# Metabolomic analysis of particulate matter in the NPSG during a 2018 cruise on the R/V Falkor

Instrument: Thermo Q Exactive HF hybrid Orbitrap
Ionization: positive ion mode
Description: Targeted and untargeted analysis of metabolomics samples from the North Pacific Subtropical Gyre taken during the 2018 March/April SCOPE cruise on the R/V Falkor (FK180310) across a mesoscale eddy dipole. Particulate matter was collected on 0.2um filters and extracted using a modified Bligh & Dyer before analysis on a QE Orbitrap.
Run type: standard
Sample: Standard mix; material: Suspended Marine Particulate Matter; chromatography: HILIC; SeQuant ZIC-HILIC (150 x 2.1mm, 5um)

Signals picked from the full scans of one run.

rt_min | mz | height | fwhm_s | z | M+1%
7.76 | 95.049 | 1.0e5 | 7 | - | -
7.76 | 302.160 | 7.7e4 | 33 | - | -
7.76 | 136.076 | 7.3e4 | 12 | - | -
7.76 | 165.064 | 6.8e4 | 14 | - | -
7.76 | 86.097 | 6.6e4 | 33 | - | -
7.76 | 150.027 | 5.3e4 | 39 | - | -
7.76 | 105.954 | 4.1e4 | 18 | - | -
7.78 | 122.072 | 7.0e4 | 53 | - | -
7.78 | 297.170 | 6.7e4 | 8 | - | -
7.78 | 315.180 | 5.5e4 | 17 | - | -
7.78 | 166.082 | 4.9e4 | 6 | - | -
7.79 | 73.065 | 6.9e4 | 25 | - | -
7.79 | 95.546 | 6.5e4 | 23 | - | -
7.79 | 242.139 | 5.7e4 | 25 | - | -
7.79 | 121.958 | 5.0e4 | 10 | - | -
7.81 | 95.049 | 9.1e4 | 6 | - | -
7.81 | 244.118 | 6.2e4 | 69 | - | -
7.81 | 172.133 | 5.7e4 | 6 | - | -
7.81 | 114.956 | 4.9e4 | 20 | - | -
7.81 | 236.149 | 4.3e4 | 12 | - | -
7.82 | 408.223 | 6.1e4 | 53 | - | -
7.82 | 277.199 | 5.3e4 | 5 | - | -
7.82 | 223.987 | 5.3e4 | 10 | - | -
7.84 | 127.112 | 5.9e4 | 41 | - | -
7.84 | 285.133 | 5.8e4 | 12 | - | -
7.84 | 207.138 | 5.3e4 | 9 | - | -
7.84 | 138.103 | 4.3e4 | 13 | - | -
7.85 | 274.128 | 5.3e4 | 15 | - | -
7.85 | 221.117 | 5.3e4 | 10 | - | -
7.85 | 163.098 | 4.7e4 | 6 | - | -
7.87 | 141.066 | 7.1e4 | 18 | - | -
7.87 | 420.259 | 6.8e4 | 62 | - | -
7.87 | 211.093 | 6.7e4 | 10 | - | -
7.87 | 83.536 | 5.9e4 | 11 | - | -
7.87 | 410.238 | 5.3e4 | 6 | - | -
7.87 | 114.055 | 5.0e4 | 21 | - | -
7.87 | 334.222 | 4.9e4 | 17 | - | -
7.87 | 304.212 | 4.7e4 | 8 | - | -
7.87 | 290.269 | 4.6e4 | 10 | - | -
7.87 | 185.154 | 4.6e4 | 16 | - | -
7.87 | 341.196 | 4.4e4 | 6 | - | -
7.87 | 264.181 | 4.3e4 | 9 | - | -
7.88 | 173.081 | 8.1e4 | 51 | - | -
7.88 | 309.041 | 6.1e4 | 18 | - | -
7.88 | 398.077 | 5.3e4 | 9 | - | -
7.90 | 219.174 | 7.0e4 | 48 | - | -
7.90 | 149.132 | 5.8e4 | 26 | - | -
7.90 | 103.039 | 5.0e4 | 8 | - | -
7.90 | 316.176 | 4.6e4 | 5 | - | -
7.91 | 74.024 | 8.5e4 | 14 | - | -
7.91 | 256.263 | 6.1e4 | 31 | - | -
7.91 | 253.180 | 5.1e4 | 18 | - | -
7.93 | 175.112 | 5.3e4 | 8 | - | -
7.93 | 139.988 | 5.1e4 | 6 | - | -
7.93 | 172.181 | 4.6e4 | 12 | - | -
7.94 | 357.098 | 6.0e4 | 29 | - | -
7.94 | 152.047 | 4.6e4 | 10 | - | -
7.94 | 272.149 | 4.3e4 | 6 | - | -
7.94 | 96.089 | 3.5e4 | 9 | - | -
7.96 | 128.082 | 4.4e4 | 7 | - | -
7.96 | 125.090 | 4.1e4 | 9 | - | -
7.96 | 360.202 | 4.0e4 | 7 | - | -
7.97 | 95.049 | 9.5e4 | 7 | - | -
7.97 | 224.128 | 5.6e4 | 33 | - | -
7.97 | 195.088 | 4.7e4 | 14 | - | -
7.97 | 196.133 | 4.6e4 | 13 | - | -
7.99 | 297.170 | 6.0e4 | 11 | - | -
8.00 | 107.049 | 4.9e4 | 6 | - | -
8.02 | 117.102 | 5.4e4 | 6 | - | -
8.02 | 227.980 | 5.1e4 | 6 | - | -
8.02 | 163.033 | 5.1e4 | 15 | - | -
8.04 | 207.138 | 5.3e4 | 6 | - | -
8.04 | 188.092 | 4.6e4 | 10 | - | -
8.04 | 153.077 | 4.5e4 | 5 | - | -
8.04 | 136.087 | 4.2e4 | 6 | - | -
8.05 | 149.082 | 5.2e4 | 28 | - | -
8.05 | 143.107 | 5.1e4 | 17 | - | -
8.07 | 354.051 | 8.7e4 | 50 | - | -
8.07 | 162.020 | 6.1e4 | 8 | - | -
8.07 | 240.142 | 4.5e4 | 23 | - | -
8.08 | 187.144 | 5.6e4 | 19 | - | -
8.08 | 225.983 | 4.8e4 | 7 | - | -
8.10 | 95.049 | 1.0e5 | 12 | - | -
8.10 | 366.212 | 6.4e4 | 19 | - | -
8.10 | 219.174 | 5.6e4 | 22 | - | -
8.10 | 341.196 | 5.6e4 | 10 | - | -
8.10 | 191.107 | 5.3e4 | 28 | - | -
8.10 | 105.066 | 4.7e4 | 23 | - | -
8.10 | 172.133 | 4.7e4 | 15 | - | -
8.10 | 216.123 | 4.4e4 | 18 | - | -
8.11 | 135.030 | 9.2e4 | 16 | - | -
8.11 | 201.090 | 6.2e4 | 5 | - | -
8.11 | 277.199 | 6.0e4 | 21 | - | -
8.11 | 173.117 | 4.5e4 | 8 | - | -
8.13 | 302.050 | 5.8e4 | 7 | - | -
8.13 | 278.211 | 3.7e4 | 16 | - | -
8.16 | 279.159 | 6.9e4 | 58 | - | -
8.16 | 310.186 | 6.2e4 | 29 | - | -
8.16 | 143.055 | 4.4e4 | 7 | - | -
8.16 | 360.202 | 4.4e4 | 8 | - | -
8.16 | 138.103 | 4.0e4 | 8 | - | -
8.17 | 220.013 | 8.8e4 | 11 | - | -
8.20 | 100.040 | 8.7e4 | 133 | - | -
8.20 | 112.040 | 4.9e4 | 9 | - | -
8.20 | 153.074 | 4.4e4 | 5 | - | -
8.22 | 374.217 | 5.3e4 | 20 | - | -
8.23 | 103.051 | 5.4e4 | 30 | - | -
8.23 | 185.154 | 4.9e4 | 13 | - | -
8.23 | 301.018 | 4.7e4 | 8 | - | -
8.23 | 167.093 | 4.3e4 | 5 | - | -
8.25 | 207.138 | 3.9e4 | 4 | - | -
8.26 | 151.098 | 4.2e4 | 5 | - | -
8.28 | 352.160 | 7.6e4 | 13 | - | -
8.28 | 128.082 | 4.5e4 | 12 | - | -
8.28 | 175.112 | 4.2e4 | 9 | - | -
8.29 | 147.117 | 6.6e4 | 17 | - | -
8.29 | 272.149 | 4.1e4 | 10 | - | -
8.31 | 136.076 | 5.1e4 | 21 | - | -
8.31 | 107.050 | 4.4e4 | 8 | - | -
8.31 | 149.082 | 3.7e4 | 7 | - | -
8.32 | 103.039 | 1.1e5 | 13 | - | -
8.32 | 336.165 | 9.0e4 | 34 | - | -
8.32 | 88.048 | 6.3e4 | 10 | - | -
8.32 | 130.050 | 6.0e4 | 28 | - | -
8.32 | 127.050 | 4.8e4 | 8 | - | -
8.32 | 179.005 | 4.8e4 | 6 | - | -
8.34 | 338.217 | 5.1e4 | 34 | - | -
8.35 | 143.030 | 8.8e4 | 98 | - | -
8.35 | 235.118 | 7.3e4 | 13 | - | -
8.35 | 105.066 | 4.7e4 | 7 | - | -
8.37 | 257.101 | 8.2e4 | 27 | - | -
8.38 | 226.107 | 6.8e4 | 39 | - | -
8.38 | 382.243 | 5.1e4 | 9 | - | -
8.38 | 147.080 | 5.1e4 | 31 | - | -
8.40 | 185.026 | 6.5e4 | 46 | - | -
8.40 | 313.044 | 5.4e4 | 12 | - | -
8.40 | 368.228 | 5.4e4 | 12 | - | -
8.40 | 199.006 | 5.2e4 | 14 | - | -
8.40 | 240.998 | 4.7e4 | 9 | - | -
8.40 | 376.196 | 4.6e4 | 7 | - | -
8.40 | 332.170 | 4.6e4 | 30 | - | -
8.41 | 179.997 | 5.8e4 | 13 | - | -
8.41 | 338.181 | 4.5e4 | 15 | - | -
8.43 | 95.049 | 7.8e4 | 7 | - | -
8.43 | 394.243 | 7.7e4 | 43 | - | -
8.43 | 434.238 | 4.9e4 | 9 | - | -
8.43 | 315.180 | 4.8e4 | 10 | - | -
8.43 | 253.180 | 4.6e4 | 12 | - | -
8.43 | 193.002 | 4.4e4 | 5 | - | -
8.44 | 157.170 | 7.3e4 | 37 | - | -
8.44 | 340.348 | 6.8e4 | 5 | - | -
8.44 | 234.185 | 5.3e4 | 6 | - | -
8.44 | 360.201 | 4.8e4 | 8 | - | -
8.46 | 306.155 | 8.1e4 | 131 | - | -
8.46 | 121.966 | 7.9e4 | 125 | - | -
8.46 | 396.037 | 7.8e4 | 37 | - | -
8.46 | 366.212 | 7.1e4 | 28 | - | -
8.46 | 287.148 | 6.9e4 | 9 | - | -
8.46 | 284.295 | 6.5e4 | 38 | - | -
8.46 | 246.134 | 6.5e4 | 20 | - | -
8.47 | 392.288 | 1.1e5 | 7 | - | -
8.47 | 436.254 | 6.4e4 | 11 | - | -
8.47 | 197.995 | 5.1e4 | 7 | - | -
8.49 | 318.112 | 1.1e5 | 22 | - | -
8.49 | 501.914 | 8.4e4 | 13 | - | -
8.49 | 126.078 | 6.1e4 | 11 | - | -
8.49 | 316.175 | 6.1e4 | 16 | - | -
8.49 | 302.160 | 5.6e4 | 13 | - | -
8.50 | 140.082 | 9.7e4 | 62 | - | -
8.50 | 119.090 | 7.3e4 | 184 | - | -
8.50 | 140.021 | 7.1e4 | 59 | - | -
8.50 | 196.097 | 6.2e4 | 30 | - | -
8.50 | 115.087 | 5.7e4 | 11 | - | -
8.50 | 97.040 | 4.8e4 | 10 | - | -
8.52 | 177.069 | 1.1e5 | 13 | - | -
8.52 | 279.159 | 9.2e4 | 6 | - | -
8.52 | 535.136 | 9.0e4 | 9 | - | -
8.52 | 294.155 | 7.0e4 | 50 | - | -
8.52 | 318.155 | 6.8e4 | 23 | - | -
8.52 | 100.040 | 6.6e4 | 10 | - | -
8.53 | 227.277 | 1.2e5 | 15 | - | -
8.53 | 244.118 | 7.1e4 | 23 | - | -
8.55 | 308.990 | 7.3e4 | 210 | - | -
8.55 | 126.035 | 6.4e4 | 21 | - | -
8.56 | 186.112 | 1.0e5 | 10 | - | -
8.56 | 496.010 | 9.6e4 | 15 | - | -
8.56 | 221.023 | 6.9e4 | 47 | - | -
8.56 | 210.113 | 6.5e4 | 37 | - | -
8.56 | 205.090 | 6.2e4 | 15 | - | -
8.56 | 222.170 | 5.3e4 | 10 | - | -
8.58 | 64.016 | 7.9e4 | 22 | - | -
8.58 | 272.970 | 7.0e4 | 17 | - | -
8.59 | 116.118 | 7.9e4 | 121 | - | -
8.59 | 223.987 | 7.8e4 | 18 | - | -
8.59 | 274.274 | 5.2e4 | 17 | - | -
8.61 | 105.074 | 9.9e4 | 165 | - | -
8.61 | 101.108 | 9.0e4 | 50 | - | -
8.61 | 251.128 | 5.3e4 | 18 | - | -
8.62 | 183.138 | 7.6e4 | 45 | - | -
8.62 | 137.060 | 7.0e4 | 44 | - | -
